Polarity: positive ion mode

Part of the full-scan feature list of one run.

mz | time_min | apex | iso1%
629.527 | 17.14 | 3.9e1 | -
555.519 | 17.14 | 2.9e1 | -
742.645 | 17.14 | 2.5e1 | -
738.627 | 17.14 | 2.4e1 | -
527.486 | 17.14 | 2.3e1 | -
617.539 | 17.15 | 4.7e1 | -
612.498 | 17.15 | 3.7e1 | -
732.675 | 17.15 | 3.5e1 | -
508.451 | 17.15 | 3.4e1 | -
722.657 | 17.15 | 3.3e1 | -
595.536 | 17.16 | 5.7e1 | -
548.477 | 17.16 | 4.8e1 | -
573.460 | 17.16 | 3.3e1 | -
443.305 | 17.17 | 5.5e1 | -
526.495 | 17.17 | 4.9e1 | -
686.583 | 17.17 | 4.6e1 | -
698.608 | 17.17 | 3.8e1 | -
712.604 | 17.17 | 3.3e1 | -
575.498 | 17.17 | 2.9e1 | -
494.424 | 17.17 | 2.5e1 | -
747.615 | 17.17 | 1.1e1 | -
565.500 | 17.17 | 4.8e1 | -
668.559 | 17.17 | 4.5e1 | -
746.661 | 17.17 | 2.8e1 | -
617.529 | 17.18 | 5.5e1 | -
649.581 | 17.18 | 5.4e1 | -
672.574 | 17.18 | 5.2e1 | -
642.543 | 17.18 | 5.2e1 | -
657.553 | 17.18 | 3.7e1 | -
182.189 | 17.18 | 3.6e1 | -
537.478 | 17.18 | 3.3e1 | -
506.427 | 17.18 | 2.9e1 | -
112.089 | 17.18 | 2.1e1 | -
570.432 | 17.18 | 2.0e1 | -
524.479 | 17.19 | 5.3e1 | -
567.516 | 17.19 | 4.9e1 | -
700.616 | 17.19 | 4.8e1 | -
670.574 | 17.19 | 4.0e1 | -
551.493 | 17.19 | 3.9e1 | -
548.471 | 17.20 | 5.6e1 | -
601.490 | 17.20 | 3.8e1 | -
471.309 | 17.20 | 2.1e1 | -
331.199 | 17.20 | 1.8e1 | -
197.977 | 17.20 | 1.8e1 | -
517.422 | 17.20 | 1.5e1 | -
902.635 | 17.20 | 1.3e1 | -
628.515 | 17.21 | 4.2e1 | -
229.137 | 17.21 | 3.7e1 | -
716.639 | 17.21 | 3.6e1 | -
566.850 | 17.21 | 2.7e1 | -
545.436 | 17.21 | 2.5e1 | -
509.447 | 17.21 | 1.9e1 | -
957.453 | 17.21 | 1.5e1 | -
635.573 | 17.22 | 5.3e1 | -
597.563 | 17.22 | 4.4e1 | -
469.896 | 17.22 | 3.9e1 | -
613.486 | 17.22 | 3.9e1 | -
859.527 | 17.22 | 3.8e1 | -
728.651 | 17.22 | 3.5e1 | -
197.970 | 17.22 | 1.9e1 | -
503.389 | 17.22 | 1.4e1 | -
579.510 | 17.23 | 5.2e1 | -
563.479 | 17.23 | 4.7e1 | -
730.642 | 17.23 | 4.2e1 | -
569.539 | 17.23 | 4.0e1 | -
859.545 | 17.23 | 3.8e1 | -
585.466 | 17.23 | 2.4e1 | -
430.891 | 17.23 | 5.5e1 | -
420.298 | 17.23 | 5.0e1 | -
520.443 | 17.23 | 3.9e1 | -
464.350 | 17.23 | 3.3e1 | -
559.459 | 17.23 | 2.3e1 | -
647.568 | 17.24 | 5.6e1 | -
522.459 | 17.24 | 4.5e1 | -
531.342 | 17.24 | 4.4e1 | -
570.552 | 17.24 | 3.7e1 | -
496.444 | 17.24 | 3.6e1 | -
215.120 | 17.24 | 3.2e1 | -
770.664 | 17.24 | 2.4e1 | -
413.245 | 17.25 | 5.6e1 | -
661.585 | 17.25 | 5.2e1 | -
656.555 | 17.25 | 4.6e1 | -
535.471 | 17.25 | 3.4e1 | -
688.606 | 17.26 | 5.7e1 | -
537.469 | 17.26 | 3.3e1 | -
760.688 | 17.26 | 2.6e1 | -
583.564 | 17.27 | 3.7e1 | -
687.590 | 17.27 | 3.4e1 | -
539.498 | 17.27 | 3.3e1 | -
146.982 | 17.27 | 2.9e1 | -
518.436 | 17.27 | 2.4e1 | -
827.353 | 17.27 | 1.2e1 | -
600.499 | 17.28 | 4.5e1 | -
601.504 | 17.28 | 3.9e1 | -
747.462 | 17.28 | 3.8e1 | 66
523.466 | 17.28 | 2.5e1 | -
103.962 | 17.28 | 1.7e1 | -
742.430 | 17.28 | 5.1e1 | 74
521.442 | 17.28 | 2.4e1 | -
607.371 | 17.28 | 2.3e1 | -
559.447 | 17.29 | 3.1e1 | -
710.649 | 17.29 | 3.0e1 | -
673.835 | 17.29 | 2.2e1 | -
713.650 | 17.29 | 1.2e1 | -
355.264 | 17.30 | 5.0e1 | -
673.589 | 17.30 | 3.8e1 | -
102.095 | 17.30 | 2.3e1 | -
741.799 | 17.30 | 2.0e1 | -
560.470 | 17.31 | 4.7e1 | -
685.593 | 17.31 | 2.9e1 | -
683.578 | 17.31 | 2.5e1 | -
484.456 | 17.31 | 1.9e1 | -
540.503 | 17.32 | 5.6e1 | -
686.598 | 17.32 | 5.2e1 | -
522.470 | 17.32 | 4.2e1 | -
689.612 | 17.32 | 3.9e1 | -
695.425 | 17.32 | 2.8e1 | -
697.576 | 17.32 | 2.8e1 | -
571.464 | 17.32 | 2.6e1 | -
186.145 | 17.32 | 2.2e1 | -
766.681 | 17.32 | 1.7e1 | -
767.675 | 17.32 | 1.7e1 | -
365.864 | 17.32 | 1.5e1 | -
304.960 | 17.33 | 3.2e1 | -
566.855 | 17.33 | 3.1e1 | -
401.908 | 17.33 | 3.1e1 | -
726.611 | 17.33 | 2.7e1 | -
731.644 | 17.33 | 2.4e1 | -
556.452 | 17.33 | 2.2e1 | -
273.162 | 17.34 | 5.6e1 | -
679.639 | 17.34 | 3.8e1 | -
558.468 | 17.34 | 2.5e1 | -
754.655 | 17.34 | 2.5e1 | -
666.756 | 17.34 | 1.9e1 | -
614.504 | 17.34 | 4.9e1 | -
684.579 | 17.34 | 4.5e1 | -
629.517 | 17.34 | 4.3e1 | -
498.870 | 17.34 | 3.8e1 | -
531.348 | 17.34 | 3.3e1 | -
528.499 | 17.34 | 3.1e1 | -
740.636 | 17.34 | 2.9e1 | -
673.816 | 17.34 | 2.4e1 | -
537.876 | 17.34 | 2.2e1 | -
749.671 | 17.34 | 1.8e1 | -
393.281 | 17.34 | 1.7e1 | -
647.565 | 17.35 | 5.4e1 | -
586.485 | 17.35 | 4.9e1 | -
718.645 | 17.35 | 4.8e1 | -
656.555 | 17.35 | 4.5e1 | -
508.444 | 17.35 | 3.6e1 | -
229.136 | 17.35 | 3.4e1 | -
466.384 | 17.35 | 2.6e1 | -
326.866 | 17.35 | 2.5e1 | -
784.631 | 17.35 | 1.8e1 | -
430.884 | 17.36 | 5.7e1 | -
401.916 | 17.36 | 4.1e1 | -
539.484 | 17.36 | 3.9e1 | -
665.625 | 17.36 | 3.7e1 | -
569.549 | 17.36 | 3.5e1 | -
536.476 | 17.37 | 5.7e1 | -
561.465 | 17.37 | 3.5e1 | -
525.474 | 17.37 | 2.3e1 | -
440.929 | 17.37 | 1.2e1 | -
443.304 | 17.38 | 5.6e1 | -
732.658 | 17.38 | 3.9e1 | -
728.650 | 17.38 | 3.6e1 | -
537.473 | 17.38 | 3.5e1 | -
433.300 | 17.38 | 2.8e1 | -
506.433 | 17.38 | 2.4e1 | -
469.890 | 17.39 | 5.2e1 | -
603.522 | 17.39 | 4.4e1 | -
510.468 | 17.39 | 4.4e1 | -
520.450 | 17.39 | 3.5e1 | -
509.440 | 17.39 | 2.7e1 | -
619.549 | 17.39 | 5.6e1 | -
273.158 | 17.39 | 4.8e1 | -
551.488 | 17.39 | 3.8e1 | -
513.487 | 17.39 | 1.7e1 | -
526.493 | 17.40 | 5.1e1 | -
684.570 | 17.40 | 4.9e1 | 51
700.608 | 17.40 | 4.7e1 | -
600.499 | 17.40 | 4.6e1 | -
146.983 | 17.40 | 3.6e1 | -
546.449 | 17.40 | 3.1e1 | -
616.426 | 17.40 | 2.9e1 | -
575.353 | 17.40 | 2.2e1 | -
549.472 | 17.41 | 4.1e1 | -
717.631 | 17.41 | 2.7e1 | -
711.599 | 17.41 | 2.0e1 | -
686.586 | 17.42 | 5.1e1 | -
684.160 | 17.42 | 3.9e1 | -
566.849 | 17.42 | 3.7e1 | -
556.540 | 17.42 | 3.5e1 | -
304.956 | 17.42 | 3.4e1 | -
686.136 | 17.42 | 2.6e1 | -
528.513 | 17.42 | 2.5e1 | -
642.539 | 17.43 | 4.2e1 | -
498.463 | 17.43 | 3.6e1 | -
959.496 | 17.43 | 3.5e1 | -
217.099 | 17.43 | 2.0e1 | -
689.098 | 17.43 | 2.0e1 | -
782.654 | 17.43 | 1.7e1 | -
579.520 | 17.44 | 5.6e1 | -
718.650 | 17.44 | 5.2e1 | -
738.643 | 17.44 | 2.8e1 | -
702.807 | 17.44 | 2.2e1 | -
700.158 | 17.44 | 1.9e1 | -
741.823 | 17.44 | 1.6e1 | -
656.542 | 17.45 | 4.7e1 | -
628.524 | 17.45 | 4.6e1 | -
659.566 | 17.45 | 4.5e1 | -
539.492 | 17.45 | 3.6e1 | -
572.468 | 17.45 | 3.5e1 | -
586.492 | 17.45 | 3.5e1 | -
571.430 | 17.45 | 2.2e1 | -
517.419 | 17.45 | 1.7e1 | -
595.547 | 17.45 | 5.6e1 | -
591.510 | 17.45 | 5.1e1 | -
663.606 | 17.45 | 4.2e1 | -
443.301 | 17.45 | 3.6e1 | -
698.595 | 17.45 | 3.4e1 | -
959.484 | 17.45 | 3.1e1 | -
536.473 | 17.46 | 5.5e1 | -
617.535 | 17.46 | 5.2e1 | -
574.492 | 17.46 | 4.9e1 | -
589.494 | 17.46 | 3.9e1 | -
573.475 | 17.46 | 2.8e1 | -
545.445 | 17.46 | 2.6e1 | -
750.430 | 17.46 | 2.6e1 | -
559.450 | 17.46 | 2.2e1 | -
597.560 | 17.47 | 4.1e1 | -
520.456 | 17.47 | 3.6e1 | -
659.554 | 17.48 | 4.4e1 | -
570.544 | 17.48 | 3.9e1 | 52
521.448 | 17.48 | 2.3e1 | -
716.627 | 17.49 | 4.4e1 | -
859.525 | 17.49 | 3.7e1 | -
705.640 | 17.49 | 3.3e1 | -
182.187 | 17.49 | 3.2e1 | -
840.365 | 17.49 | 2.8e1 | -
933.418 | 17.50 | 5.4e1 | -
665.614 | 17.50 | 5.0e1 | -
862.541 | 17.50 | 4.4e1 | -
561.468 | 17.50 | 3.8e1 | -
788.409 | 17.50 | 3.7e1 | -
639.593 | 17.50 | 3.7e1 | -
627.523 | 17.50 | 3.5e1 | -
816.501 | 17.50 | 3.2e1 | -
685.556 | 17.50 | 2.8e1 | -
960.465 | 17.50 | 2.4e1 | -
635.571 | 17.50 | 5.5e1 | -
805.396 | 17.50 | 4.7e1 | -
691.638 | 17.50 | 4.1e1 | -
611.570 | 17.50 | 3.9e1 | -
713.585 | 17.50 | 2.2e1 | -
972.406 | 17.50 | 1.8e1 | -
442.261 | 17.50 | 1.8e1 | -
638.604 | 17.51 | 5.8e1 | -
623.571 | 17.51 | 5.5e1 | -
611.582 | 17.51 | 3.8e1 | -
736.659 | 17.51 | 2.6e1 | -
684.151 | 17.51 | 2.0e1 | -
393.278 | 17.51 | 1.2e1 | -
647.562 | 17.52 | 5.7e1 | -
679.616 | 17.52 | 4.4e1 | -
551.495 | 17.52 | 4.2e1 | -
641.511 | 17.52 | 3.3e1 | -
498.469 | 17.52 | 2.5e1 | -
607.556 | 17.53 | 5.6e1 | -
574.484 | 17.53 | 5.2e1 | -
642.538 | 17.53 | 5.2e1 | -
600.496 | 17.53 | 4.8e1 | -
629.520 | 17.53 | 4.6e1 | -
587.477 | 17.53 | 4.0e1 | -
583.564 | 17.53 | 3.4e1 | -
542.526 | 17.53 | 2.5e1 | -
612.511 | 17.54 | 4.7e1 | -
722.640 | 17.54 | 4.7e1 | -
673.570 | 17.54 | 4.3e1 | -
537.478 | 17.54 | 3.4e1 | -
586.483 | 17.54 | 3.4e1 | -
525.475 | 17.54 | 3.0e1 | -
562.489 | 17.55 | 5.7e1 | -
579.506 | 17.55 | 5.1e1 | -
705.614 | 17.55 | 3.9e1 | -
512.475 | 17.55 | 3.7e1 | -
492.427 | 17.55 | 1.7e1 | -
619.538 | 17.56 | 5.3e1 | -
656.556 | 17.56 | 4.9e1 | -
553.500 | 17.56 | 4.5e1 | -
565.511 | 17.56 | 4.1e1 | -
129.993 | 17.56 | 4.1e1 | -
546.454 | 17.56 | 4.1e1 | -
534.461 | 17.56 | 3.9e1 | -
512.483 | 17.56 | 3.0e1 | -
593.532 | 17.56 | 5.3e1 | -
273.153 | 17.56 | 5.0e1 | -
718.646 | 17.56 | 4.6e1 | -
645.552 | 17.56 | 4.6e1 | -
589.508 | 17.56 | 4.1e1 | -
714.626 | 17.56 | 3.7e1 | -
522.457 | 17.56 | 3.5e1 | -
326.861 | 17.56 | 2.8e1 | -
508.454 | 17.56 | 2.4e1 | -
524.477 | 17.57 | 5.7e1 | -
643.529 | 17.57 | 4.0e1 | -
215.122 | 17.57 | 3.5e1 | -
182.187 | 17.57 | 3.2e1 | -
572.475 | 17.57 | 3.0e1 | -
689.613 | 17.57 | 2.9e1 | -
597.573 | 17.57 | 2.7e1 | -
735.683 | 17.57 | 2.6e1 | -
102.096 | 17.57 | 2.4e1 | -
541.507 | 17.57 | 2.1e1 | -
790.731 | 17.57 | 1.3e1 | -
751.449 | 17.57 | 1.1e1 | -
615.508 | 17.58 | 4.7e1 | -
601.477 | 17.58 | 4.1e1 | -
338.323 | 17.58 | 4.1e1 | -
573.458 | 17.58 | 3.4e1 | -
399.289 | 17.58 | 2.7e1 | -
559.449 | 17.58 | 2.6e1 | -
939.522 | 17.58 | 2.4e1 | 70
455.279 | 17.58 | 2.2e1 | -
197.972 | 17.58 | 2.1e1 | -
659.558 | 17.59 | 3.3e1 | -
537.468 | 17.59 | 3.1e1 | -
581.539 | 17.60 | 4.8e1 | -
186.147 | 17.60 | 3.4e1 | -
737.694 | 17.60 | 2.2e1 | -
102.133 | 17.61 | 5.7e1 | -
583.553 | 17.61 | 3.1e1 | -
217.097 | 17.61 | 1.9e1 | -
576.503 | 17.61 | 5.5e1 | -
105.959 | 17.61 | 3.8e1 | -
698.616 | 17.61 | 3.8e1 | -
710.608 | 17.61 | 3.5e1 | -
530.796 | 17.61 | 3.5e1 | -
598.595 | 17.61 | 2.3e1 | -
508.899 | 17.61 | 2.1e1 | -
597.473 | 17.61 | 2.0e1 | -
764.639 | 17.61 | 1.7e1 | -
530.808 | 17.62 | 3.9e1 | -
691.596 | 17.62 | 3.5e1 | -
1022.570 | 17.63 | 5.7e1 | -
670.563 | 17.63 | 3.9e1 | -
726.638 | 17.63 | 2.7e1 | -
733.650 | 17.63 | 2.2e1 | -
145.985 | 17.63 | 2.0e1 | -
970.642 | 17.63 | 1.7e1 | -
129.990 | 17.64 | 5.1e1 | -
681.602 | 17.64 | 4.3e1 | -
1006.660 | 17.64 | 3.9e1 | -
639.601 | 17.64 | 3.4e1 | -
699.596 | 17.64 | 3.0e1 | -
655.547 | 17.64 | 2.9e1 | -
871.692 | 17.64 | 1.9e1 | -
568.526 | 17.65 | 5.3e1 | -
674.599 | 17.65 | 5.2e1 | -
902.627 | 17.65 | 2.1e1 | -
578.509 | 17.66 | 5.5e1 | -
716.623 | 17.66 | 5.0e1 | -
645.560 | 17.66 | 3.2e1 | -
841.711 | 17.66 | 2.4e1 | -
803.715 | 17.66 | 2.1e1 | -
708.633 | 17.67 | 4.4e1 | -
726.612 | 17.67 | 2.9e1 | -
984.743 | 17.67 | 1.4e1 | -
938.689 | 17.67 | 5.1e1 | -
1074.634 | 17.67 | 4.6e1 | -
627.514 | 17.67 | 3.4e1 | -
671.578 | 17.67 | 2.6e1 | -
499.876 | 17.67 | 1.9e1 | -
870.704 | 17.68 | 5.7e1 | -
945.740 | 17.68 | 5.0e1 | -
1178.673 | 17.68 | 4.7e1 | -
657.545 | 17.68 | 4.3e1 | -
1081.699 | 17.68 | 3.4e1 | -
1210.601 | 17.68 | 3.1e1 | -
673.570 | 17.68 | 3.0e1 | -
1126.642 | 17.68 | 1.8e1 | -
1059.665 | 17.68 | 1.5e1 | -
579.513 | 17.69 | 4.3e1 | -
536.469 | 17.69 | 3.9e1 | -
597.557 | 17.69 | 2.9e1 | -
525.468 | 17.69 | 2.1e1 | -
1686.513 | 17.69 | 1.5e1 | -
945.759 | 17.70 | 5.5e1 | -
656.541 | 17.70 | 4.8e1 | -
540.505 | 17.70 | 4.7e1 | -
593.534 | 17.70 | 4.4e1 | -
666.764 | 17.70 | 4.1e1 | -
677.603 | 17.70 | 4.0e1 | -
684.562 | 17.70 | 3.3e1 | -
1278.589 | 17.70 | 3.1e1 | -
613.489 | 17.70 | 3.0e1 | -
512.480 | 17.70 | 2.9e1 | -
573.459 | 17.70 | 2.7e1 | -
1111.684 | 17.70 | 1.6e1 | -
532.446 | 17.71 | 2.7e1 | -
